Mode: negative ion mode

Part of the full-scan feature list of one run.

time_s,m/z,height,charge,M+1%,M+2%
406,294.812,5.1e0,-,-,-
409,260.831,1.1e1,-,-,-
410,306.788,1.6e1,-,-,-
410,216.826,9.1e0,-,-,-
411,174.865,1.0e1,-,-,-
412,444.133,1.3e1,-,-,-
413,533.723,5.1e0,-,-,-
414,429.801,1.2e1,-,-,-
415,102.939,1.3e1,-,-,-
415,320.746,7.7e0,-,-,-
415,529.727,4.1e0,-,-,-
416,117.928,1.5e1,-,-,-
416,187.889,1.3e1,-,-,-
416,100.932,1.2e1,-,-,-
416,490.805,5.4e0,-,-,-
416,644.664,4.1e0,-,-,-
418,102.948,1.1e1,-,-,-
418,236.867,5.7e0,-,-,-
418,177.888,5.1e0,-,-,-
420,174.859,1.0e1,-,-,-
422,308.786,1.4e1,-,-,-
423,302.788,1.6e1,-,-,-
423,298.795,6.2e0,-,-,-
424,104.926,4.5e0,-,-,-
425,189.886,6.6e0,-,-,-
426,305.789,1.5e1,-,-,-
426,603.326,4.1e0,-,-,-
427,270.865,1.2e1,-,-,-
427,217.832,8.3e0,-,-,-
427,461.769,6.1e0,-,-,-
427,388.820,4.1e0,-,-,-
429,309.852,5.1e0,-,-,-
429,501.715,3.0e0,-,-,-
430,190.889,1.7e1,-,-,-
430,114.938,4.1e0,-,-,-
432,158.939,4.1e0,-,-,-
433,261.825,9.1e0,-,-,-
434,233.819,5.1e0,-,-,-
435,457.798,8.7e0,-,-,-
435,224.831,5.1e0,-,-,-
436,430.808,4.1e0,-,-,-
437,214.829,9.0e0,-,-,-
438,833.341,9.1e0,-,-,-
438,387.796,4.4e0,-,-,-
439,745.361,1.2e1,-,-,-
439,542.731,6.1e0,-,-,-
440,188.886,1.5e1,-,-,-
440,189.884,9.1e0,-,-,-
440,345.868,8.9e0,-,-,-
440,300.882,7.1e0,-,-,-
441,117.926,1.4e1,-,-,-
442,628.668,3.0e0,-,-,-
442,242.871,3.0e0,-,-,-
444,222.831,9.9e0,-,-,-
445,144.929,6.1e0,-,-,-
446,296.799,9.9e0,-,-,-
446,177.883,5.1e0,-,-,-
447,148.901,1.6e1,-,-,-
447,189.889,9.5e0,-,-,-
447,429.800,9.1e0,-,-,-
447,488.778,5.1e0,-,-,-
447,231.825,5.1e0,-,-,-
449,187.936,5.1e0,-,-,-
449,155.886,3.0e0,-,-,-
450,142.897,1.6e1,-,-,-
450,188.883,1.2e1,-,-,-
450,457.791,1.0e1,-,-,-
450,176.854,9.1e0,-,-,-
450,129.933,8.1e0,-,-,-
451,342.860,1.4e1,-,-,-
451,504.750,5.5e0,-,-,-
452,270.865,1.3e1,-,-,-
452,112.985,1.0e1,-,-,-
454,102.933,1.3e1,-,-,-
454,259.818,9.1e0,-,-,-
454,214.827,8.1e0,-,-,-
454,143.103,7.1e0,-,-,-
455,260.817,1.1e1,-,-,-
456,483.711,6.1e0,-,-,-
456,178.846,4.1e0,-,-,-
457,270.869,1.4e1,-,-,-
457,262.817,1.2e1,-,-,-
457,261.823,9.1e0,-,-,-
457,103.921,8.1e0,-,-,-
457,247.946,7.1e0,-,-,-
458,299.781,7.1e0,-,-,-
458,244.824,2.3e0,-,-,-
459,216.826,8.1e0,-,-,-
459,178.885,7.1e0,-,-,-
459,655.701,3.0e0,-,-,-
460,114.937,9.8e0,-,-,-
461,104.927,6.1e0,-,-,-
461,481.710,5.1e0,-,-,-
462,306.782,1.6e1,-,-,-
462,245.815,9.1e0,-,-,-
463,174.862,1.1e1,-,-,-
463,342.847,8.1e0,-,-,-
464,100.933,1.5e1,-,-,-
464,137.007,1.4e1,-,-,-
464,457.792,7.1e0,-,-,-
464,243.821,4.1e0,-,-,-
464,516.603,3.0e0,-,-,-
466,187.890,1.3e1,-,-,-
466,183.010,6.0e0,-,-,-
466,619.249,4.1e0,-,-,-
467,459.770,8.1e0,-,-,-
468,246.940,1.4e1,-,-,-
468,307.792,1.3e1,-,-,-
469,214.821,5.1e0,-,-,-
470,250.867,3.0e0,-,-,-
471,262.824,1.6e1,-,-,-
471,114.934,7.9e0,-,-,-
471,175.879,7.1e0,-,-,-
471,249.817,3.0e0,-,-,-
472,304.783,1.3e1,-,-,-
472,342.855,1.0e1,-,-,-
472,186.932,5.1e0,-,-,-
473,429.812,7.1e0,-,-,-
473,103.918,7.1e0,-,-,-
474,118.929,4.1e0,-,-,-
475,190.887,1.2e1,-,-,-
475,186.889,1.0e1,-,-,-
475,562.659,4.1e0,-,-,-
476,542.732,1.0e1,-,-,-
476,237.865,7.1e0,-,-,-
477,100.933,1.3e1,-,-,-
477,102.950,8.1e0,-,-,-
478,302.778,1.2e1,-,-,-
478,238.873,7.1e0,-,-,-
478,276.794,4.3e0,-,-,-
480,188.882,1.6e1,-,-,-
480,308.786,1.4e1,-,-,-
480,146.942,1.1e1,-,-,-
480,103.922,8.1e0,-,-,-
480,320.750,5.6e0,-,-,-
480,178.885,4.8e0,-,-,-
481,318.752,5.1e0,-,-,-
481,242.814,3.0e0,-,-,-
482,148.897,1.3e1,-,-,-
483,253.840,6.1e0,-,-,-
484,457.799,1.1e1,-,-,-
484,264.821,9.2e0,-,-,-
485,100.930,1.5e1,-,-,-
485,260.819,1.4e1,-,-,-
485,563.109,1.1e1,-,-,-
485,237.872,8.1e0,-,-,-
485,310.793,5.2e0,-,-,-
487,542.730,5.1e0,-,-,-
488,262.821,1.1e1,-,-,-
488,216.825,6.1e0,-,-,-
489,246.935,1.5e1,-,-,-
489,307.790,1.3e1,-,-,-
489,238.863,5.1e0,-,-,-
491,190.886,1.3e1,-,-,-
491,219.831,9.1e0,-,-,-
492,117.926,1.3e1,-,-,-
494,304.784,1.3e1,-,-,-
494,342.845,9.7e0,-,-,-
494,129.932,6.5e0,-,-,-
494,177.859,3.0e0,-,-,-
495,344.862,1.4e1,-,-,-
496,137.009,1.5e1,-,-,-
497,262.826,1.2e1,-,-,-
497,214.833,8.0e0,-,-,-
499,222.826,1.1e1,-,-,-
500,270.861,1.0e1,-,-,-
502,342.853,1.3e1,-,-,-
503,142.897,1.5e1,-,-,-
503,174.862,1.5e1,-,-,-
503,189.887,8.2e0,-,-,-
504,260.818,1.3e1,-,-,-
504,299.798,4.1e0,-,-,-
505,187.887,1.0e1,-,-,-
506,150.915,3.0e0,-,-,-
507,100.933,1.5e1,-,-,-
507,190.929,9.1e0,-,-,-
507,114.930,3.0e0,-,-,-
509,186.888,7.5e0,-,-,-
510,418.781,7.1e0,-,-,-
511,174.867,1.3e1,-,-,-
511,154.947,3.0e0,-,-,-
512,352.860,7.1e0,-,-,-
512,180.856,4.1e0,-,-,-
512,362.735,4.1e0,-,-,-
513,270.865,1.3e1,-,-,-
513,246.937,1.2e1,-,-,-
513,220.832,1.1e1,-,-,-
514,262.821,1.3e1,-,-,-
514,309.139,1.0e1,-,-,-
516,401.808,1.1e1,-,-,-
516,102.937,1.0e1,-,-,-
517,306.787,1.2e1,-,-,-
518,234.873,5.5e0,-,-,-
518,532.748,4.8e0,-,-,-
519,643.628,5.1e0,-,-,-
520,296.871,5.1e0,-,-,-
521,187.887,1.2e1,-,-,-
522,112.985,8.1e0,-,-,-
523,250.937,1.4e1,-,-,-
523,188.883,1.3e1,-,-,-
